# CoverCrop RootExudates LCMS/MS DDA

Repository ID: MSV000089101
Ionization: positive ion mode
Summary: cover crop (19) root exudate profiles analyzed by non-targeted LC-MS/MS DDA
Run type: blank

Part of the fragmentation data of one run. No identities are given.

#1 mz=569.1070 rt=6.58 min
strong (>30%): 229.048 453.116
medium (5-30%): 149.024 207.065 230.057 395.069
weak (<5%): 171.004 207.075 230.047 363.074 454.115 479.136 551.109 551.125

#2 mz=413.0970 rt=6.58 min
strong (>30%): 149.023 207.065
medium (5-30%): 189.055 297.042
weak (<5%): 121.028 150.025 150.036 189.065 208.068 247.098 265.103 265.116 298.043 332.127

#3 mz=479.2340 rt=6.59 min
strong (>30%): 207.066 265.103 265.112 265.121 391.241 461.247 462.283
medium (5-30%): 293.181 325.165 347.194 359.189 391.201 419.200 421.220

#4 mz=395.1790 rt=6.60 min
strong (>30%): 112.110 137.093 179.104 181.090 207.098 223.102 263.165 265.181 281.164 291.169 307.149 321.171 377.187 377.242

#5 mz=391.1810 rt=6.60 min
strong (>30%): 137.096 205.079 250.191 291.172 303.197 305.101 332.166 332.197 333.169 333.186 334.174 335.181 350.160 391.178

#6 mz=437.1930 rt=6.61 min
strong (>30%): 149.027 193.088 207.065 251.122 263.098 265.106 289.131 289.179 319.189 377.195 377.236 377.285 419.238
medium (5-30%): 123.081

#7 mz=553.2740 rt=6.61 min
strong (>30%): 195.106 223.101 233.122 237.119 249.113 266.103 281.140 295.147 309.171 365.192 421.224 465.241 465.282 479.272

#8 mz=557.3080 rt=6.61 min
strong (>30%): 557.314
medium (5-30%): 123.045 139.076 164.109 181.085 197.120 207.066 253.154 297.172 327.186 369.225 425.248 469.282 497.310

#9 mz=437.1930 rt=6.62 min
strong (>30%): 95.090 191.068 207.064 265.104 323.187 349.201 377.196 379.213 419.233 419.248
medium (5-30%): 149.030 237.140 251.125 377.272

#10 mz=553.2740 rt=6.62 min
strong (>30%): 123.041 193.083 195.145 207.097 225.119 307.113 309.173 329.157 339.138 383.207 424.197 439.242 482.261 493.287

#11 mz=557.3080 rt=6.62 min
strong (>30%): 557.303
medium (5-30%): 181.084 211.093 223.094 253.145 255.124 312.208 367.219 425.251 425.265 439.276 463.281 485.256 497.323

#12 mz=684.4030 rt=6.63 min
strong (>30%): 89.058 121.069 133.087 165.091 177.112 209.116 667.388
medium (5-30%): 121.061 131.071 178.123 191.108 221.139 668.401 684.402

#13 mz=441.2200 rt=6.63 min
strong (>30%): 123.041 123.088 179.107 181.084 195.100 223.094 253.141 255.121 269.145
medium (5-30%): 139.081 159.087 197.078 235.127 309.168

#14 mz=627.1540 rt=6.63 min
strong (>30%): 207.069 229.048 265.105 265.118 403.099 453.118 479.154
medium (5-30%): 176.148 207.106 305.100 495.256 567.230 569.137 574.074

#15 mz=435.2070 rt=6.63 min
strong (>30%): 133.110 207.202 243.222 249.117 271.161 275.135 288.339 296.162 347.219 348.234 373.229 377.194 417.246 418.306

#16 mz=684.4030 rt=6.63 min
strong (>30%): 89.060 121.066 133.087 165.091 177.112 209.116 684.405
medium (5-30%): 147.081 149.099 165.101 209.125 221.140 667.382 667.404

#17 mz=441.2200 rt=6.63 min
strong (>30%): 123.043 181.084 223.096 235.131 253.145 309.165
medium (5-30%): 112.112 137.055 149.026 179.099 195.098 213.090 293.168 323.182

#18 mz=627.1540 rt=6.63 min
strong (>30%): 229.045 265.112
medium (5-30%): 137.063 149.024 195.104 207.068 230.049 267.121 328.809 336.237 403.106 413.131 453.119 610.215

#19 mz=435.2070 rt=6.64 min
strong (>30%): 181.083 347.223 375.178 376.195 417.238 435.206
medium (5-30%): 112.110 221.118 294.146 301.263 307.155 349.133 373.230 417.216

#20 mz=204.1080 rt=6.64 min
strong (>30%): 79.054 105.034
medium (5-30%): 77.038 77.043 122.059 122.065
weak (<5%): 55.055 83.087 106.040 120.996 123.032 123.065 145.101 182.073

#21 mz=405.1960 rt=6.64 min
strong (>30%): 405.201
medium (5-30%): 123.081 154.126 195.095 220.071 233.127 303.194 317.175 317.209 347.187 359.206 365.195 387.216 388.217

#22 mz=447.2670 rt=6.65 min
strong (>30%): 113.061 123.078 187.119 265.114 265.123 305.099 349.154 359.195 365.103 368.210 385.242 388.297 429.236 430.245

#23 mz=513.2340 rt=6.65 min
strong (>30%): 112.108 112.118 123.039 195.108 215.059 253.153 255.140 305.145 381.221 383.214 408.166 425.238 483.233 495.313

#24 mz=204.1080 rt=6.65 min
strong (>30%): 79.055 105.034 122.061
medium (5-30%): 77.036 77.041
weak (<5%): 55.054 80.056 83.085 91.056 104.048 106.032 106.043 123.029 163.055

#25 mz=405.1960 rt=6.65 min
strong (>30%): 109.067 135.081 277.166 279.165 317.204 343.227 347.186 387.220
medium (5-30%): 93.077 149.058 173.141 191.062 193.090 387.241

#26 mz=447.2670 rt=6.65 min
strong (>30%): 93.074 159.087 191.110 217.129 223.101 302.130 306.195 307.107 387.184 389.275 403.212 406.196 406.257 429.274

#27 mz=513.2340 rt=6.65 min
strong (>30%): 112.110 149.029 181.088 203.106 212.133 255.115 265.107 267.116 281.053 309.169 311.147 325.160 399.206 495.251

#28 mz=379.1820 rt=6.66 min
strong (>30%): 321.168
medium (5-30%): 125.021 219.130 223.095 251.124 261.148 277.180 291.195 291.208 317.214 319.194 322.176 361.195 361.218

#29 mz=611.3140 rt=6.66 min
strong (>30%): 611.321
medium (5-30%): 153.028 153.055 165.093 207.168 253.104 269.183 278.200 409.219 423.212 437.247 564.261 596.259 602.384

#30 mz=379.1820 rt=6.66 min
strong (>30%): 277.179 321.169 361.198
medium (5-30%): 93.071 193.085 223.089 223.099 259.169 279.160 291.195 317.207 319.158 321.197 379.185

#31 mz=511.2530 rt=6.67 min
strong (>30%): 511.250
medium (5-30%): 127.102 137.063 163.074 193.084 195.100 207.107 222.144 223.097 277.137 309.170 367.193 376.146 423.234

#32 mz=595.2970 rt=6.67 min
strong (>30%): 595.304
medium (5-30%): 192.114 250.182 255.095 270.096 277.158 293.167 309.137 342.249 414.249 449.165 577.296 577.318
weak (<5%): 140.993

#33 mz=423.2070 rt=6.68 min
strong (>30%): 265.151 275.168 277.139 335.182 365.195 405.221 423.204
medium (5-30%): 123.087 163.156 205.086 223.092 226.145 277.187 363.176

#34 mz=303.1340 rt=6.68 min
strong (>30%): 145.065 204.103 204.111
medium (5-30%): 121.107 135.082 145.098 147.130 149.029 187.076 199.141 203.115 205.093 221.163 285.211

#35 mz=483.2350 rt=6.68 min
strong (>30%): 123.044 181.082 235.129 295.158 309.173 351.170 351.184 351.196 356.270 369.220 409.221 423.237 423.274 425.255

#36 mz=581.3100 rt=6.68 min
strong (>30%): 95.090 128.113 207.066 238.114 265.109 293.131 367.191 390.309 393.188 409.222 447.262 481.296 556.902 563.299

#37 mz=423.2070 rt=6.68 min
strong (>30%): 175.112 179.110 183.062 209.082 251.135 275.162 293.185 335.187 363.189 363.215 364.221 365.198 383.203 405.226

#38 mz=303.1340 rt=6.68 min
strong (>30%): 145.062 145.071 149.027 204.103 221.161 221.172 286.174
medium (5-30%): 123.116 136.122 169.109 187.087 198.051 205.088 221.106

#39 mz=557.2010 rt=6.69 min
strong (>30%): 195.104 281.099 311.183 329.142 357.316 367.139 385.154 453.175 453.192 469.282 471.186
medium (5-30%): 368.138 427.240 497.318

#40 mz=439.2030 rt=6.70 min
strong (>30%): 149.024 179.108 181.081 193.087 211.009 211.090 251.128 253.146 265.115 307.153 351.212 365.186 379.207 381.219

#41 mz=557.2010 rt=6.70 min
strong (>30%): 112.112 181.084 253.141 255.163 281.098 295.154 299.105 299.116 367.135 389.924 409.237 450.254 453.186 469.281

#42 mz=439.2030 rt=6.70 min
strong (>30%): 123.041 164.091 183.067 193.085 195.099 209.116 265.107 267.123 301.101 307.152 329.177 351.228 377.264 399.168

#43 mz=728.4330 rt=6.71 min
strong (>30%): 89.060 121.065 133.084 133.094 165.094 177.115 209.119 711.416 728.426
medium (5-30%): 121.072 175.098 265.163 353.218 712.420

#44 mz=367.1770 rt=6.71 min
strong (>30%): 107.085 123.042 139.041 165.056 183.064 212.106 235.128 235.139 236.133 251.121 279.164 280.107 307.189 308.191

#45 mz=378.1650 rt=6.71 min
strong (>30%): 123.085 147.122 149.064 234.182 235.127 244.138 263.153 280.221 291.179 317.211 321.208 333.219 337.182 361.205

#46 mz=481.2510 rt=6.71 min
strong (>30%): 181.085 182.091 207.065 223.140 251.130 265.111 266.110 309.167 319.015 367.207 381.221 393.220 401.097 421.259

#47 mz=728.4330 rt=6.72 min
strong (>30%): 89.063 121.066 133.086 165.092 209.117 711.413 712.425 728.430
medium (5-30%): 133.104 177.118 385.223 429.245 453.238 561.330

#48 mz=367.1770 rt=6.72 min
strong (>30%): 123.044 181.088 183.060 235.132 240.199 307.183 307.193 350.244
medium (5-30%): 109.101 187.076 223.139 247.129 251.125 251.136

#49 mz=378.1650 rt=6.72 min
strong (>30%): 121.070 121.103 149.026 199.157 235.126 291.183 291.195 315.241 317.213 319.190 321.197 321.210 333.254 361.202

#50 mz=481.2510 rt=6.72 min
strong (>30%): 177.090 235.128 236.938 251.130 266.110 275.025 309.172 319.021 335.188 367.211 421.216 421.253 421.271 463.254

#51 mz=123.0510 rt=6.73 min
strong (>30%): 77.036 77.041 79.059 80.049 105.074 107.047 107.055
medium (5-30%): 65.040 79.050 81.054 91.050 93.061 95.049 108.058

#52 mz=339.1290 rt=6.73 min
strong (>30%): 95.058 105.072 121.104 123.080 149.099 159.120 177.124 177.132 205.118 207.137 233.183 237.166 241.013 252.246

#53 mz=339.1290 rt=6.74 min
strong (>30%): 119.081 121.108 123.086 125.058 135.086 135.116 139.035 139.073 165.119 170.152 171.085 258.195 321.207 321.229

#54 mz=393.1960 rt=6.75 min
strong (>30%): 123.081 135.097 161.108 237.115 261.153 279.152 296.202 321.171 331.246 334.177 335.180 335.229 347.217 375.222

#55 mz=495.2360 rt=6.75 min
strong (>30%): 148.097 149.023 193.094 207.068 237.110 251.130 252.131 267.128 307.151 323.146 407.243 421.240 435.238 477.275

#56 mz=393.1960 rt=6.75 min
strong (>30%): 100.117 123.041 221.115 237.110 293.139 333.173 335.158 335.184 375.201 376.240 393.192
medium (5-30%): 120.059 250.953 262.050

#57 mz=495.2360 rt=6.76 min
strong (>30%): 123.045 193.087 223.092 235.132 251.131 347.178 351.149 397.240 435.240 437.254 477.248 495.234
medium (5-30%): 365.196 435.837

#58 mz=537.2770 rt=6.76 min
strong (>30%): 112.110 112.122 137.096 207.066 265.108 309.166 334.077 365.182 365.202 417.241 421.738 437.245 449.248 477.259

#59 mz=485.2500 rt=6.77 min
strong (>30%): 149.021 195.100 207.067 255.127 313.201 353.195 371.247 454.293
medium (5-30%): 121.074 177.089 181.085 223.102 255.155 295.191

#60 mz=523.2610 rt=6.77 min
strong (>30%): 207.071 265.108 351.174 379.181 453.118 463.257 465.251 523.256
medium (5-30%): 281.137 293.127 293.220 295.154 391.169 405.222
